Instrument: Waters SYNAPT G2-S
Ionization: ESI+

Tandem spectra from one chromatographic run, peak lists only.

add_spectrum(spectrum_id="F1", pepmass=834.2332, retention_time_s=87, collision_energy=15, mz=[221.0829, 266.9991, 281.0506, 282.0485, 283.0459, 341.0176, 355.0701, 356.0692, 817.5913, 834.2396], RelativeIntensity=[100, 49, 98, 48, 43, 35, 100, 73, 54, 49])

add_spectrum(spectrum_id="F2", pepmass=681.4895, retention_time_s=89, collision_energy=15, mz=[133.0871, 207.0325, 221.0831, 341.0163, 355.0668, 429.0862, 439.2008, 495.2608, 496.2659, 607.3888], RelativeIntensity=[22, 24, 23, 100, 38, 40, 30, 54, 21, 21])

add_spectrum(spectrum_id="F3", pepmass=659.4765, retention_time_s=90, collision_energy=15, mz=[133.0873, 327.0726, 327.0802, 383.1378, 439.2002, 495.2617, 551.3191, 551.3322, 607.3916, 659.4716], RelativeIntensity=[24, 9, 18, 44, 51, 100, 26, 28, 25, 12])

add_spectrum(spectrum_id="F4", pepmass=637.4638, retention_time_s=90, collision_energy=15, mz=[119.0864, 216.1211, 257.2433, 265.1685, 267.1793, 283.2625, 284.2659, 309.2726, 311.2890, 311.2951], RelativeIntensity=[16, 8, 8, 7, 7, 100, 10, 8, 17, 36])

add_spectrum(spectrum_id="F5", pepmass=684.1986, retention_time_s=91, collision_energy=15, mz=[147.0653, 207.0323, 221.0835, 266.9984, 281.0498, 341.0166, 342.0172, 355.0685, 429.0857, 430.0873], RelativeIntensity=[28, 38, 55, 32, 30, 100, 37, 54, 54, 40])

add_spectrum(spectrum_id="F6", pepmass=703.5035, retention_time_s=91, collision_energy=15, mz=[124.0818, 133.0847, 274.1157, 284.2662, 648.0266, 694.9886, 695.4866, 695.9911, 696.4363, 703.5042], RelativeIntensity=[27, 91, 13, 20, 13, 50, 44, 20, 14, 100])

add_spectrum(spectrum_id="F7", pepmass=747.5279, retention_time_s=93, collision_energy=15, mz=[124.0797, 133.0855, 199.1293, 713.4183, 739.0156, 739.5062, 739.5275, 740.0110, 747.5212, 747.5384], RelativeIntensity=[25, 100, 24, 31, 48, 44, 29, 34, 93, 44])

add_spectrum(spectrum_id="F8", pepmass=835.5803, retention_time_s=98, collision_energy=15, mz=[184.0729, 185.0783, 221.0846, 268.9943, 281.0512, 282.0510, 355.0667, 356.0717, 357.0668, 835.5807], RelativeIntensity=[100, 17, 15, 11, 20, 15, 26, 41, 23, 26])

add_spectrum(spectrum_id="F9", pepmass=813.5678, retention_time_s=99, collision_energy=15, mz=[102.0604, 133.0859, 177.1084, 184.0706, 221.1344, 649.9647, 691.0237, 747.1460, 782.5287, 813.5568], RelativeIntensity=[40, 100, 32, 34, 38, 90, 39, 44, 34, 45])

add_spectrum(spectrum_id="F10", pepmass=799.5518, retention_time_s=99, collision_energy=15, mz=[133.0784, 133.0873, 453.8182, 566.6101, 687.0479, 702.4066, 786.4683, 791.5324, 792.5108, 793.8296], RelativeIntensity=[70, 98, 48, 100, 65, 52, 51, 63, 49, 60])

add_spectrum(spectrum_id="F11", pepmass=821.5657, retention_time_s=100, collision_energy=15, mz=[124.9977, 133.0777, 175.1320, 184.0716, 184.0760, 391.2748, 511.3431, 524.4745, 551.4993, 821.5595], RelativeIntensity=[22, 19, 21, 100, 29, 24, 28, 23, 42, 26])

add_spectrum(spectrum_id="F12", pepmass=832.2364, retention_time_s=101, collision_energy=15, mz=[184.0733, 207.0319, 221.0834, 266.9985, 281.0492, 282.0501, 341.0150, 355.0688, 356.0673, 832.2350], RelativeIntensity=[100, 8, 18, 11, 25, 9, 12, 47, 11, 10])

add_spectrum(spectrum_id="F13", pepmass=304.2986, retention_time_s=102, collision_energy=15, mz=[134.0624, 157.0443, 178.9634, 212.2361, 213.2430, 250.9679, 254.8990, 266.0176, 267.0018, 304.2986], RelativeIntensity=[6, 6, 8, 100, 16, 11, 10, 6, 7, 83])

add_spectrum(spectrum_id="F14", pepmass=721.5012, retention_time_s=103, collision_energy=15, mz=[124.0823, 145.8775, 165.0896, 179.0250, 265.1628, 453.4224, 608.3885, 713.4584, 718.9388, 721.5009], RelativeIntensity=[79, 39, 51, 89, 100, 45, 43, 42, 56, 90])

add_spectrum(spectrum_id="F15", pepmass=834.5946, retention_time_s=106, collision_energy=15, mz=[184.0730, 221.0839, 281.0482, 282.0482, 283.0478, 341.0146, 355.0685, 356.0720, 357.0672, 834.5825], RelativeIntensity=[100, 31, 44, 22, 31, 22, 84, 45, 43, 22])

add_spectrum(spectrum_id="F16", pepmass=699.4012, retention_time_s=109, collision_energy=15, mz=[133.0865, 184.0738, 202.1055, 302.1385, 485.2878, 572.8696, 661.6228, 677.1233, 683.4630, 699.3981], RelativeIntensity=[19, 28, 18, 15, 18, 16, 20, 15, 26, 100])

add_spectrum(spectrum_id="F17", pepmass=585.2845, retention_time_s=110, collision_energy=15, mz=[585.2844, 585.3717], RelativeIntensity=[100, 1])

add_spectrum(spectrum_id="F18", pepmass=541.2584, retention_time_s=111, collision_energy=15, mz=[541.2587], RelativeIntensity=[100])

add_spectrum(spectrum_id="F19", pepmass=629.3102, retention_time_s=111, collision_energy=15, mz=[629.3107], RelativeIntensity=[100])

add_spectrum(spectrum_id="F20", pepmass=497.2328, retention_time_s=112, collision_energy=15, mz=[184.0736, 497.2330], RelativeIntensity=[1, 100])

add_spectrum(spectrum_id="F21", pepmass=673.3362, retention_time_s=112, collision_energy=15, mz=[672.3149, 673.3362], RelativeIntensity=[1, 100])

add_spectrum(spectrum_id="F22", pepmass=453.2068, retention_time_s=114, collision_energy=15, mz=[108.0824, 233.9064, 338.3959, 358.3400, 386.3698, 391.3113, 412.1174, 437.8242, 441.7490, 453.2070], RelativeIntensity=[1, 1, 1, 1, 1, 1, 1, 3, 1, 100])

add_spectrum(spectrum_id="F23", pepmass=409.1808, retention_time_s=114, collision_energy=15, mz=[131.0880, 213.0588, 249.9299, 285.1297, 316.1190, 338.2758, 359.1905, 371.3524, 398.0094, 409.1801], RelativeIntensity=[1, 1, 1, 2, 2, 2, 3, 1, 2, 100])

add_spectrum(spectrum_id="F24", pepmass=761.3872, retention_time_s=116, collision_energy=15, mz=[124.9995, 147.0652, 184.0721, 281.0521, 282.0473, 283.0469, 341.0161, 357.0695, 417.0274, 761.3862], RelativeIntensity=[4, 8, 13, 13, 7, 12, 5, 5, 4, 100])

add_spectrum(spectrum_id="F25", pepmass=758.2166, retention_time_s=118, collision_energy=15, mz=[147.0662, 184.0741, 207.0306, 221.0835, 281.0500, 282.0489, 341.0173, 355.0687, 415.0332, 429.0871], RelativeIntensity=[22, 29, 21, 25, 100, 17, 56, 17, 16, 17])

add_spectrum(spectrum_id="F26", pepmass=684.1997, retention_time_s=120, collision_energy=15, mz=[147.0656, 207.0314, 221.0851, 266.9986, 341.0160, 342.0171, 355.0667, 429.0811, 429.0898, 430.0879], RelativeIntensity=[21, 36, 24, 28, 100, 40, 49, 26, 34, 27])

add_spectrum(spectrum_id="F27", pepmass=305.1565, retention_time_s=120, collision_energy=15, mz=[205.1312, 206.1205, 212.2345, 212.2435, 225.0095, 232.1344, 262.1795, 267.0005, 281.7807, 305.1572], RelativeIntensity=[10, 8, 13, 10, 7, 20, 26, 7, 7, 100])

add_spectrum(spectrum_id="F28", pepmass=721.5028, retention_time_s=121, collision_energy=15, mz=[340.3150, 355.0778, 422.3723, 554.2244, 585.2906, 607.2063, 613.1262, 615.3518, 693.3402, 721.5062], RelativeIntensity=[30, 34, 33, 29, 27, 45, 35, 30, 29, 100])

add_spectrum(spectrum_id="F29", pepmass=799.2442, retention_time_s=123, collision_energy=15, mz=[138.1162, 281.0579, 304.7487, 356.1590, 415.2718, 603.2592, 650.0771, 651.9218, 707.6926, 783.4223], RelativeIntensity=[100, 26, 30, 25, 28, 25, 33, 29, 25, 33])

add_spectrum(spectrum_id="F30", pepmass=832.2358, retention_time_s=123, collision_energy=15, mz=[207.0321, 221.0838, 266.9975, 281.0494, 326.9619, 341.0122, 341.0211, 355.0692, 356.0679, 357.0686], RelativeIntensity=[26, 62, 34, 56, 17, 15, 13, 100, 38, 19])

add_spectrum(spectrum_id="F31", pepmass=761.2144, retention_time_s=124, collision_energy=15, mz=[147.0671, 221.0843, 281.0475, 282.0515, 283.0477, 328.9639, 341.0169, 343.0123, 355.0685, 761.2156], RelativeIntensity=[33, 50, 100, 32, 49, 34, 30, 49, 36, 41])

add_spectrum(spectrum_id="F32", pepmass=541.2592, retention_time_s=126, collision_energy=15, mz=[104.0853, 249.0020, 252.1255, 283.2613, 397.3963, 461.3546, 481.9001, 512.9440, 529.0283, 541.2592], RelativeIntensity=[5, 9, 6, 6, 8, 5, 5, 5, 5, 100])

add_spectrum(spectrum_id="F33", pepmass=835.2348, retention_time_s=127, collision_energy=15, mz=[221.0864, 266.9965, 281.0514, 282.0503, 283.0478, 341.0132, 355.0684, 356.0686, 357.0673, 358.0690], RelativeIntensity=[29, 39, 54, 42, 47, 34, 100, 61, 74, 35])

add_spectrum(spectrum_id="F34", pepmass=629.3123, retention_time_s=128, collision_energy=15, mz=[156.0626, 282.1703, 355.0715, 444.1306, 465.4050, 472.0129, 521.7449, 574.3110, 577.8158, 629.3102], RelativeIntensity=[3, 2, 2, 2, 2, 1, 2, 2, 3, 100])

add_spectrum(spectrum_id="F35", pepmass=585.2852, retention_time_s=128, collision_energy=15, mz=[286.1833, 312.2049, 390.1497, 407.1647, 439.7430, 491.6743, 523.8448, 549.6076, 567.3009, 585.2824], RelativeIntensity=[1, 1, 1, 2, 2, 1, 1, 1, 2, 100])

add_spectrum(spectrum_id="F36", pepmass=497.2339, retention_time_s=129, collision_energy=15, mz=[216.1200, 216.1291, 225.2191, 246.1245, 319.1341, 385.1223, 439.0970, 479.2476, 482.3735, 497.2327], RelativeIntensity=[4, 2, 3, 2, 2, 3, 3, 2, 2, 100])

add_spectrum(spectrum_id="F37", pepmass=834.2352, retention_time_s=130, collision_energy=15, mz=[207.0326, 221.0833, 266.9994, 267.9989, 281.0507, 282.0502, 355.0677, 355.0743, 356.0677, 357.0667], RelativeIntensity=[22, 51, 30, 22, 69, 37, 100, 33, 49, 67])

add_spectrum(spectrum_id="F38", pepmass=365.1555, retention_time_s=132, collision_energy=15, mz=[112.8950, 153.0698, 189.0947, 324.9868, 325.9892, 326.9673, 327.9649, 350.1927, 350.2312, 365.1573], RelativeIntensity=[16, 11, 12, 18, 27, 62, 11, 12, 11, 100])

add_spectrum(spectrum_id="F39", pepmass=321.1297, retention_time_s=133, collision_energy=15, mz=[190.0844, 207.0338, 230.1384, 248.9880, 249.1265, 281.0468, 281.0552, 282.0496, 288.9113, 304.2035], RelativeIntensity=[38, 30, 29, 79, 33, 100, 43, 98, 58, 32])

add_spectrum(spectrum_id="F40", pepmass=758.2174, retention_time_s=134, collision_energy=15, mz=[147.0656, 184.0728, 207.0323, 221.0842, 281.0501, 282.0523, 341.0175, 355.0700, 415.0349, 429.0868], RelativeIntensity=[27, 24, 20, 30, 100, 31, 57, 19, 19, 17])

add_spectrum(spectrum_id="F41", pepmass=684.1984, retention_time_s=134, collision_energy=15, mz=[147.0653, 207.0312, 221.0835, 266.9972, 281.0482, 341.0172, 342.0193, 355.0684, 429.0865, 430.0869], RelativeIntensity=[19, 32, 29, 34, 24, 100, 25, 31, 52, 24])

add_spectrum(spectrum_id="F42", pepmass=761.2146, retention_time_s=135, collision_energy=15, mz=[147.0647, 184.0715, 207.0331, 281.0508, 282.0508, 283.0466, 284.0504, 326.9660, 341.0171, 343.0131], RelativeIntensity=[32, 34, 31, 100, 55, 47, 27, 27, 39, 48])

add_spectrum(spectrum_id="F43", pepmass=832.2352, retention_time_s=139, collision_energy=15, mz=[207.0319, 221.0841, 266.9982, 281.0500, 282.0508, 341.0168, 355.0678, 356.0708, 357.0686, 832.2361], RelativeIntensity=[25, 47, 34, 52, 18, 27, 100, 35, 20, 25])

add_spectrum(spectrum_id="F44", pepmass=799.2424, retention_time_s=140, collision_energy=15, mz=[184.0764, 237.1949, 355.0723, 454.3210, 455.0495, 615.5197, 622.5067, 663.8774, 708.3948, 790.5557], RelativeIntensity=[10, 27, 12, 60, 100, 9, 10, 10, 10, 9])

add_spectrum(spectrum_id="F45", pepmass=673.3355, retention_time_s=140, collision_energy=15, mz=[145.9184, 177.1113, 310.2762, 318.7227, 368.6902, 415.1689, 571.7744, 661.9090, 664.5026, 673.3368], RelativeIntensity=[1, 1, 1, 1, 1, 1, 1, 1, 1, 100])

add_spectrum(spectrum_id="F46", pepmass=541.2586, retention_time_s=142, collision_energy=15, mz=[111.0471, 180.1200, 208.1733, 303.3601, 332.1278, 341.3958, 432.4314, 480.4135, 502.6917, 541.2585], RelativeIntensity=[2, 3, 2, 3, 2, 2, 2, 2, 2, 100])

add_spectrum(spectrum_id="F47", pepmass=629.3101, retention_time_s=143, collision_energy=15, mz=[283.2624, 305.2467, 383.7768, 429.7209, 493.8519, 498.2513, 520.0532, 544.9010, 554.3370, 629.3090], RelativeIntensity=[1, 1, 1, 1, 1, 1, 1, 1, 1, 100])

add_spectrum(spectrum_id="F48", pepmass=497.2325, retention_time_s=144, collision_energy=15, mz=[221.1444, 281.6887, 283.1768, 361.3699, 386.9388, 440.5176, 470.1790, 472.9482, 489.4012, 497.2319], RelativeIntensity=[9, 4, 2, 2, 2, 2, 2, 2, 2, 100])

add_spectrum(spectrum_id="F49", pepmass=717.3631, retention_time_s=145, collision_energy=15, mz=[300.6952, 375.1802, 511.0119, 511.7984, 563.6077, 575.4985, 595.1116, 700.4465, 717.3536, 717.3651], RelativeIntensity=[2, 1, 1, 2, 1, 1, 1, 1, 47, 100])

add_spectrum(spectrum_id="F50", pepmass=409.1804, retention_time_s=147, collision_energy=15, mz=[132.1385, 135.8692, 143.9384, 169.9118, 176.2005, 267.8937, 352.8319, 364.1533, 387.7708, 409.1789], RelativeIntensity=[7, 8, 8, 7, 8, 8, 7, 10, 6, 100])

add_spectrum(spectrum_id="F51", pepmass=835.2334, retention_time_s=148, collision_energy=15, mz=[149.0454, 221.0817, 281.0508, 283.0453, 341.0168, 355.0697, 356.0690, 357.0654, 358.0657, 835.2300], RelativeIntensity=[24, 38, 82, 31, 31, 100, 69, 75, 36, 32])

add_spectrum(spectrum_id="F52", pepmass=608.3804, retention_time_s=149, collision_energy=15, mz=[147.0654, 221.0853, 222.0866, 266.9965, 267.0026, 281.0495, 326.9638, 355.0686, 356.0699, 400.9803], RelativeIntensity=[18, 54, 14, 51, 22, 29, 17, 100, 25, 25])

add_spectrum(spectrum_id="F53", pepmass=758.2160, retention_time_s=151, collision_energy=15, mz=[147.0647, 184.0736, 207.0311, 221.0836, 281.0500, 282.0522, 326.9655, 341.0165, 355.0671, 415.0327], RelativeIntensity=[17, 16, 18, 33, 100, 30, 20, 49, 19, 15])

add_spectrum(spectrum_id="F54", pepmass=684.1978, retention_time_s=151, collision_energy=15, mz=[147.0655, 207.0314, 221.0825, 266.9998, 281.0503, 341.0163, 342.0149, 343.0142, 355.0681, 429.0860], RelativeIntensity=[21, 39, 37, 27, 25, 100, 32, 22, 43, 45])

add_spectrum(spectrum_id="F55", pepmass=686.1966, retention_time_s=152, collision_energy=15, mz=[207.0305, 341.0149, 342.0169, 343.0104, 343.0174, 355.0675, 429.0839, 430.0853, 431.0818, 432.0844], RelativeIntensity=[65, 100, 70, 31, 42, 33, 30, 52, 53, 26])

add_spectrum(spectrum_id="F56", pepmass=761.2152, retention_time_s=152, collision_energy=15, mz=[147.0657, 184.0724, 207.0307, 221.0846, 281.0499, 282.0503, 283.0464, 341.0182, 343.0094, 343.0217], RelativeIntensity=[33, 34, 30, 51, 100, 61, 75, 35, 24, 22])

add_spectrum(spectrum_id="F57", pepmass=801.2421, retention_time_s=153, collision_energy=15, mz=[112.8932, 184.0747, 256.7970, 358.2354, 520.3819, 527.4144, 645.0933, 687.1360, 699.3834, 745.4080], RelativeIntensity=[71, 68, 64, 74, 59, 77, 100, 59, 82, 64])

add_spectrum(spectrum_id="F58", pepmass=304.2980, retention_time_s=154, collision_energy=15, mz=[134.9558, 153.0199, 165.1084, 212.2372, 213.2386, 250.9674, 260.7695, 262.1792, 265.0212, 304.2976], RelativeIntensity=[12, 10, 9, 100, 19, 19, 8, 10, 13, 80])

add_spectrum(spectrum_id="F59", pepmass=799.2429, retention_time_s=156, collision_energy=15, mz=[112.8949, 311.2964, 425.3390, 428.2961, 436.2803, 492.8417, 500.9926, 658.5165, 728.5555, 760.3793], RelativeIntensity=[62, 100, 65, 94, 79, 65, 62, 56, 73, 60])

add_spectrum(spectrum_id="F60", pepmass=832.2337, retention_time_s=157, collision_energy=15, mz=[207.0312, 221.0835, 266.9993, 281.0505, 282.0499, 341.0164, 355.0677, 356.0679, 357.0666, 400.9862], RelativeIntensity=[12, 39, 22, 64, 15, 33, 100, 23, 26, 14])
